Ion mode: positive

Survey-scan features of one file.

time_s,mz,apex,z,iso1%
382,471.331,2.6e4,-,-
382,449.289,1.7e5,1,21
382,444.332,1.1e5,1,20
382,427.305,3.3e4,-,-
382,472.361,3.2e4,1,26
383,405.261,1.7e5,1,18
383,428.333,2.7e4,1,22
383,361.235,1.1e5,1,17
384,125.987,1.1e5,1,3
384,214.918,2.7e4,-,-
386,259.634,9.3e4,2,24
386,502.292,1.2e5,1,20
386,475.212,7.9e4,-,-
386,518.257,6.8e4,1,18
386,480.310,1.5e6,1,18
386,462.297,7.9e4,1,17
386,339.288,6.8e4,1,19
386,480.531,6.4e4,1,9
387,426.359,4.1e5,1,20
387,520.308,5.7e4,2,47
387,478.277,3.5e4,2,47
388,522.359,4.4e6,1,44
388,544.337,2.0e6,1,19
388,280.657,5.9e5,2,22
388,522.589,3.6e5,1,17
388,522.771,1.2e5,1,38
388,541.329,9.4e4,2,53
388,560.311,9.3e4,1,20
388,522.883,9.1e4,-,-
388,606.307,7.6e4,1,25
388,485.265,6.2e4,1,20
388,523.886,5.3e4,-,-
388,438.301,3.4e6,1,22
388,438.511,1.9e5,1,19
388,499.301,1.7e5,2,47
388,438.678,7.3e4,1,38
388,544.576,7.0e4,1,5
388,504.345,5.8e4,1,24
388,266.284,4.7e4,1,18
388,438.786,4.6e4,-,-
388,272.669,4.4e4,2,42
388,997.585,2.7e4,1,49
388,456.217,2.4e4,-,-
389,460.281,2.5e5,1,15
389,238.627,1.8e5,2,18
389,433.203,1.0e5,1,16
389,476.247,9.7e4,1,17
389,457.274,5.2e4,2,50
389,482.359,6.4e4,1,21
389,629.313,2.6e4,1,23
391,214.918,9.1e5,-,-
391,84.959,8.2e5,-,-
391,232.928,9.2e4,-,-
391,279.094,4.8e4,-,-
391,298.044,2.9e4,-,-
392,732.543,3.0e4,1,34
393,688.520,4.2e4,1,32
393,383.205,2.2e5,1,14
394,644.493,5.3e4,1,28
394,510.357,5.3e4,1,22
395,600.468,5.0e4,1,29
396,556.440,4.6e4,1,25
396,440.409,2.7e4,1,28
397,251.636,7.1e4,2,23
397,464.315,1.9e6,1,15
397,486.295,8.8e4,1,19
397,459.219,8.0e4,1,18
397,464.531,7.3e4,1,8
397,502.263,5.3e4,1,20
397,512.413,3.3e4,1,27
398,508.374,4.1e4,1,23
398,548.369,1.0e5,1,23
399,468.307,7.9e4,1,16
400,510.355,2.3e5,1,20
401,274.656,2.8e4,2,27
402,283.223,1.3e5,1,13
402,371.276,2.9e4,1,19
402,305.268,2.8e4,-,-
402,327.252,3.7e5,1,12
402,350.325,2.8e4,1,18
403,251.632,3.3e4,-,-
404,452.313,1.5e5,1,18
408,490.329,4.1e4,1,23
410,428.373,2.4e5,1,20
411,452.313,2.7e5,1,18
413,482.325,1.4e5,1,19
413,341.303,9.3e4,1,19
413,454.389,8.3e4,1,23
413,504.304,2.4e4,1,24
414,546.352,2.4e4,1,28
414,104.108,2.5e4,-,-
414,524.372,2.0e5,1,20
414,281.662,2.5e4,2,28
418,309.204,2.5e4,1,15
420,425.215,2.0e5,1,16
421,214.918,9.0e5,-,-
421,84.959,7.4e5,-,-
421,269.643,2.4e4,2,26
421,482.326,3.0e6,1,23
421,504.307,4.8e5,1,16
421,341.307,2.0e5,1,19
421,260.641,1.6e5,-,-
421,482.546,1.5e5,1,20
421,520.271,9.5e4,1,16
421,477.230,6.0e4,1,18
421,501.301,6.0e4,2,47
421,482.721,5.6e4,-,-
421,482.834,3.9e4,1,49
421,461.263,2.5e4,1,22
422,464.315,2.9e5,1,18
422,546.353,2.2e6,1,21
422,562.325,8.6e4,1,22
422,522.322,7.8e4,2,49
423,524.372,3.4e6,1,35
423,524.602,2.0e5,1,20
423,546.593,7.9e4,1,7
423,524.788,7.7e4,1,33
423,487.280,6.3e4,-,-
423,524.902,5.4e4,1,53
423,281.666,2.4e5,2,24
423,543.345,4.0e4,2,56
423,506.360,2.8e4,1,28
423,631.328,2.7e4,1,24
423,290.665,2.4e4,2,30
423,608.321,5.0e4,1,28
424,104.108,1.2e5,1,4
428,508.339,8.6e4,1,22
429,550.387,1.9e5,1,22
430,507.271,2.4e4,-,-
432,341.180,5.7e4,-,-
432,572.368,5.9e4,1,23
432,303.233,2.8e5,1,16
433,504.280,9.5e4,1,18
433,485.302,8.0e4,2,49
433,312.327,2.7e4,1,21
433,969.591,2.5e4,1,46
433,488.312,7.8e5,1,17
433,466.549,3.7e5,1,18
433,466.721,1.6e5,-,-
433,252.643,1.4e5,2,23
433,466.827,1.1e5,1,49
433,294.317,9.2e4,1,19
433,461.234,6.3e4,1,19
433,445.269,6.1e4,1,19
433,510.294,3.8e4,-,-
433,522.248,2.9e4,1,29
433,488.534,2.5e4,-,-
433,448.317,2.4e4,-,-
434,456.404,1.2e5,1,24
434,466.332,4.4e6,1,41
434,508.373,7.0e4,1,22
434,530.358,4.6e4,1,23
435,482.420,7.6e4,1,23
435,532.380,6.7e4,-,-
435,510.393,4.1e4,1,24
436,526.314,1.2e5,1,20
437,279.233,1.2e5,1,17
437,548.294,2.9e4,1,24
437,317.181,2.8e4,-,-
439,492.345,1.4e5,1,21
439,263.237,2.5e4,1,18
440,337.274,2.8e4,1,22
440,377.265,2.7e4,1,21
444,735.416,8.1e4,1,37
445,492.345,9.4e4,-,-
447,329.250,8.2e5,1,17
447,367.194,1.3e5,1,18
447,373.212,7.7e4,1,19
447,385.167,5.8e4,1,22
447,311.237,5.3e4,1,19
450,214.918,1.0e6,-,-
450,84.959,7.5e5,-,-
452,237.222,6.1e4,1,16
453,735.393,7.5e5,-,-
453,742.501,5.9e5,1,37
453,737.397,8.8e4,1,18
453,368.198,2.9e4,2,47
453,714.464,6.7e5,1,37
453,473.193,5.5e5,1,19
453,307.128,1.7e5,1,13
453,455.180,3.0e4,1,22
453,714.737,2.7e4,1,10
454,719.696,3.3e5,1,21
454,719.801,1.4e5,-,-
454,719.908,1.2e5,1,27
454,720.042,9.6e4,1,51
454,721.218,3.3e4,-,-
454,719.426,4.4e6,1,64
454,736.397,2.7e5,-,-
454,741.403,1.6e5,-,-
455,343.196,1.4e5,1,17
455,118.066,2.3e4,-,-
455,305.248,2.4e6,1,18
455,717.409,5.4e5,1,36
455,287.239,2.4e5,-,-
455,361.168,1.4e5,1,20
455,269.227,7.8e4,-,-
455,305.562,4.5e4,-,-
455,288.239,4.0e4,-,-
455,221.154,3.9e4,1,13
